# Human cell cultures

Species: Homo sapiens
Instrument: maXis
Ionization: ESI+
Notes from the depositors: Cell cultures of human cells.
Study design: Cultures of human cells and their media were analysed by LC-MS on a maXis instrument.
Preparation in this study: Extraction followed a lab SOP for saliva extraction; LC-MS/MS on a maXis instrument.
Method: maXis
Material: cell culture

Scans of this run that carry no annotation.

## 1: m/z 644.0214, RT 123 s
201.0640 <257> 217.0593 <268> 245.0779 <202> 251.1018 <801> 263.1405 <303> 266.0858 <222> 287.1516 <513> 297.1216 <323> 300.1581 <295> 301.1097 <295> 316.1290 <307> 319.1253 <202> 336.0262 <179> 370.1316 <218> 393.9855 <210> 407.9789 <366> 413.6613 <373> 432.1622 <241> 458.6895 <260> 463.2355 <183> 502.2643 <385> 518.2018 <401> 554.3064 <229> 596.2449 <175> 603.6422 <229> 605.2294 <999> 605.7244 <459> 606.7379 <303>

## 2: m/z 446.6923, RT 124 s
84.0479 <85> 144.0671 <127> 162.0767 <999> 163.0817 <43> 176.0741 <46> 221.1223 <90> 230.0994 <70> 247.1059 <250> 248.1035 <53> 396.1900 <80> 430.6694 <83>

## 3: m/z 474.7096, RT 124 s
97.0289 <248> 112.0768 <232> 133.0609 <251> 161.0497 <229> 176.0938 <342> 204.0987 <427> 221.1378 <207> 242.9719 <248> 255.1132 <251> 263.1476 <999> 264.1464 <226> 316.1484 <204> 351.1541 <371> 352.1487 <198> 390.1649 <239> 391.1694 <283> 392.1649 <207> 406.0872 <245> 431.9170 <295> 439.2192 <327> 450.1448 <264> 450.4808 <223> 458.7021 <305> 459.1981 <248> 460.1924 <358> 465.7031 <741> 466.7018 <251> 471.6772 <217>

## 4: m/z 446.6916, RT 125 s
96.0489 <75> 126.0551 <52> 144.0674 <81> 162.0772 <999> 163.0796 <58> 204.0989 <70> 247.1015 <326> 248.0999 <50> 376.1707 <41> 377.1745 <42> 396.1876 <61> 421.6580 <70> 422.1692 <81> 430.6736 <64> 431.1661 <47> 446.6924 <126>

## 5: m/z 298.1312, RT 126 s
84.0445 <202> 86.0639 <174> 90.0625 <206> 99.0445 <170> 101.0585 <206> 113.0624 <145> 114.0458 <145> 126.0559 <177> 128.0515 <177> 133.0322 <197> 133.0453 <190> 133.0814 <159> 142.0311 <301> 144.0680 <292> 153.8889 <143> 160.0368 <136> 162.0780 <159> 167.1026 <150> 191.0875 <165> 221.1244 <768> 222.8712 <147> 230.0765 <186> 231.1529 <154> 245.8344 <177> 246.1346 <154> 247.1012 <845> 283.1751 <999> 296.2711 <154>

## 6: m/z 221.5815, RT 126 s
120.0413 <179> 130.0337 <205> 130.0508 <536> 148.0556 <999> 151.9861 <47> 152.0763 <137> 161.9729 <186> 164.0876 <198> 165.0624 <191> 167.0003 <191> 168.1091 <191> 176.0525 <289> 177.0753 <247> 179.1649 <235> 196.0650 <133>

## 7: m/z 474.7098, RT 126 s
143.0855 <147> 160.0427 <392> 161.1297 <124> 176.0857 <158> 178.0857 <167> 186.1243 <135> 189.0940 <171> 216.0949 <158> 217.0668 <187> 221.1232 <122> 246.1190 <302> 263.1471 <742> 264.1439 <460> 305.1619 <194> 308.1104 <212> 313.1202 <158> 320.1193 <135> 335.0743 <241> 352.1497 <160> 370.0909 <138> 372.6753 <205> 407.1866 <404> 437.1983 <138> 438.2183 <144> 458.6847 <859> 459.1940 <999> 459.6989 <165> 465.6985 <171>

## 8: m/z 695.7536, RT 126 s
201.0708 <305> 238.0790 <279> 251.1081 <252> 272.1867 <233> 289.1396 <308> 289.9367 <265> 390.6747 <340> 404.8060 <254> 410.8053 <163> 459.1921 <330> 484.1862 <179> 495.1677 <287> 499.6910 <161> 500.1392 <171> 531.0964 <225> 540.0214 <244> 568.2083 <163> 571.2825 <169> 577.9374 <222> 589.6441 <187> 622.0285 <999> 622.1142 <177> 655.7647 <171> 656.2872 <396> 656.7725 <388> 664.2101 <225> 684.3312 <193> 687.3093 <193>

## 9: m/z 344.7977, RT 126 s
86.0624 <435> 91.0518 <324> 114.0381 <999> 140.0715 <324> 160.0431 <862> 176.0916 <273> 179.1041 <209> 204.0983 <273> 206.0780 <235> 217.0738 <290> 217.0917 <218> 219.0643 <265> 229.1292 <260> 245.1432 <529> 246.1188 <700> 262.8796 <273> 326.8690 <235> 327.2981 <269> 328.1865 <252> 343.1753 <239>

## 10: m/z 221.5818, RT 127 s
102.0590 <158> 130.0480 <115> 148.0552 <999> 149.0552 <85> 158.0548 <127> 163.1118 <134> 176.0566 <350> 187.0775 <97>

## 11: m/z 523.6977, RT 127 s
140.0754 <79> 160.0428 <59> 176.0694 <73> 187.0655 <47> 204.0964 <90> 217.0632 <100> 218.0857 <41> 221.1258 <129> 239.1360 <42> 243.0954 <46> 246.1249 <184> 263.1470 <522> 264.1515 <73> 265.1451 <46> 297.1533 <41> 335.1019 <109> 379.1764 <59> 407.1850 <137> 408.1882 <57> 437.7028 <41> 439.2105 <81> 449.6974 <45> 458.6896 <999> 459.1916 <376> 459.6964 <314> 460.1273 <41> 460.1932 <71> 474.7057 <125>

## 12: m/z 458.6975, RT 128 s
91.0441 <140> 95.0638 <120> 110.0624 <135> 123.1151 <140> 154.0384 <178> 158.0772 <117> 160.0477 <156> 176.0589 <170> 176.0931 <304> 199.0817 <124> 204.0973 <171> 216.1097 <116> 220.0483 <192> 221.1229 <374> 263.1487 <999> 264.1685 <119> 312.1311 <156> 346.1223 <122> 367.1706 <137> 369.0818 <155> 379.1653 <421> 407.1932 <249> 419.7066 <148> 420.2281 <149> 421.6806 <140> 438.2152 <117> 449.6856 <142> 458.6906 <737>

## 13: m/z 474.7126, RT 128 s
114.0369 <94> 123.0631 <47> 140.0764 <87> 160.0444 <251> 161.0481 <56> 177.0991 <51> 179.1047 <55> 186.0843 <62> 203.1145 <106> 204.1005 <69> 217.0673 <76> 221.1257 <151> 246.1192 <316> 263.1469 <758> 264.1504 <99> 288.1402 <45> 335.1135 <45> 351.1541 <65> 365.1659 <100> 379.1707 <96> 407.1902 <183> 420.2068 <97> 458.6885 <999> 459.1900 <547> 459.6900 <371> 460.7076 <71> 466.1966 <54> 474.7067 <52>

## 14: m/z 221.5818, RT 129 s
84.0430 <146> 102.9955 <43> 108.0540 <82> 120.0439 <407> 121.0475 <123> 130.0490 <239> 148.0512 <999> 170.0339 <202> 176.0595 <308> 177.0665 <329> 206.8569 <93>

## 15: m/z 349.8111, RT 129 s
110.0584 <170> 111.0961 <280> 154.0892 <277> 158.0836 <320> 160.0398 <872> 161.0477 <419> 176.0805 <365> 199.1080 <195> 204.1006 <224> 217.0654 <272> 220.0541 <204> 221.1264 <195> 221.1767 <238> 222.9723 <71> 240.0767 <164> 241.1016 <306> 244.1210 <187> 245.1425 <175> 245.9464 <224> 246.1186 <232> 249.0914 <337> 258.0853 <153> 259.1165 <252> 263.1428 <999> 309.0479 <144> 309.1133 <241> 323.8696 <252> 335.1488 <136>

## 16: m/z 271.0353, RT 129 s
108.0443 <606> 109.0397 <184> 156.0120 <999> 181.1372 <202> 186.0054 <49> 271.0390 <727>

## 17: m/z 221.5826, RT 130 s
96.0351 <57> 102.0566 <52> 120.0459 <179> 130.0510 <170> 148.0520 <999> 176.0561 <326> 177.0602 <125> 189.0490 <94> 203.0176 <63>

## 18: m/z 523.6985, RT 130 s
122.0572 <52> 158.0827 <63> 160.0423 <90> 161.0431 <53> 178.0869 <60> 203.1104 <59> 217.0696 <60> 221.0476 <72> 221.1275 <129> 222.1170 <67> 230.0092 <57> 246.1221 <204> 263.1480 <999> 264.1455 <89> 274.1051 <59> 308.1089 <53> 352.1498 <65> 390.1667 <74> 407.1804 <77> 411.2021 <55> 439.2213 <83> 458.6910 <469> 459.1898 <317> 459.6848 <230> 474.7101 <247> 475.2041 <205> 485.6820 <53> 507.4581 <58>

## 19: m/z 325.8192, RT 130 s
101.0575 <262> 114.0394 <343> 158.0835 <362> 160.0445 <197> 176.0822 <310> 246.1066 <143> 247.1385 <221> 263.1473 <999> 303.1415 <184> 304.1340 <124> 312.1315 <313> 315.1414 <257> 317.1574 <119>

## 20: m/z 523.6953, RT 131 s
93.0479 <74> 122.0682 <62> 129.0996 <73> 144.0687 <61> 160.0363 <71> 164.0732 <74> 176.0898 <77> 217.0696 <109> 221.1213 <123> 246.1294 <86> 263.1457 <535> 335.1042 <113> 351.1495 <79> 379.6671 <80> 407.1884 <179> 420.2039 <61> 439.2101 <171> 440.2211 <91> 458.6902 <999> 459.1969 <357> 459.6956 <127> 460.1885 <80> 465.7035 <63> 466.6950 <77> 474.7079 <401> 475.2055 <224> 475.7075 <120> 477.6513 <81>

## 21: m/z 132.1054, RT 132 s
86.0973 <493> 87.1074 <157> 99.5075 <104> 112.7004 <39> 132.1042 <999>

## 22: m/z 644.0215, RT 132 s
220.0394 <162> 295.0909 <339> 296.0964 <228> 371.1760 <86> 378.6744 <325> 385.9548 <139> 407.1888 <77> 439.2083 <159> 442.1548 <116> 459.6855 <155> 464.1364 <157> 468.6910 <187> 480.0988 <150> 536.6824 <237> 546.1055 <134> 582.2601 <203> 642.0067 <207> 644.0135 <999>

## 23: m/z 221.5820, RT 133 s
84.0477 <59> 102.0585 <45> 108.0580 <67> 120.0455 <117> 130.0518 <283> 148.0526 <999> 149.0595 <46> 176.0567 <271> 177.0638 <46> 178.0758 <46>

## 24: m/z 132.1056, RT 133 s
86.0978 <332> 128.0101 <55> 132.1028 <999>

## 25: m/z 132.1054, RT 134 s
86.0985 <999> 113.9635 <470> 132.1024 <985>

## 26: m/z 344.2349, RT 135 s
112.0800 <61> 133.0882 <129> 163.0714 <82> 164.9201 <57> 168.1392 <71> 202.1177 <63> 215.0516 <45> 221.0692 <65> 246.1247 <67> 250.0375 <75> 263.1422 <161> 271.0344 <257> 315.0611 <78> 327.2039 <999> 328.2055 <190> 344.2341 <109>

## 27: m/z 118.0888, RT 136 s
99.9524 <148> 118.0901 <999>

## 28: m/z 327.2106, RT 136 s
111.0608 <58> 111.1150 <122> 125.0336 <374> 133.0875 <378> 136.0739 <378> 155.9774 <288> 176.0580 <243> 176.0981 <364> 178.1121 <369> 186.0994 <351> 197.1273 <405> 204.0950 <248> 222.1273 <360> 285.3428 <252> 300.2588 <266> 309.2877 <122> 312.1279 <999> 312.7977 <374>

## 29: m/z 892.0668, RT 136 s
96.0470 <71> 108.0502 <64> 156.0225 <78> 247.9333 <44> 263.1407 <46> 267.1223 <52> 271.0334 <837> 272.0300 <170> 273.0574 <64> 274.9444 <44> 308.9319 <59> 317.0625 <65> 327.9575 <47> 329.9657 <117> 333.9498 <89> 414.7647 <47> 421.1934 <48> 438.2119 <49> 478.0005 <55> 486.2062 <54> 510.0241 <48> 540.0054 <69> 622.0319 <999> 623.0317 <245> 624.0440 <44> 634.9589 <89> 776.8132 <44> 869.6010 <63>

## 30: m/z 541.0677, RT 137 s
132.0649 <102> 156.0143 <490> 160.0431 <80> 264.0783 <184> 264.1481 <54> 271.0318 <999> 272.0267 <59> 273.0340 <196> 273.8459 <46> 337.9281 <111> 391.0118 <57> 398.2280 <46> 458.6866 <133> 469.8819 <79> 508.1974 <48> 509.0167 <54> 531.2151 <89>
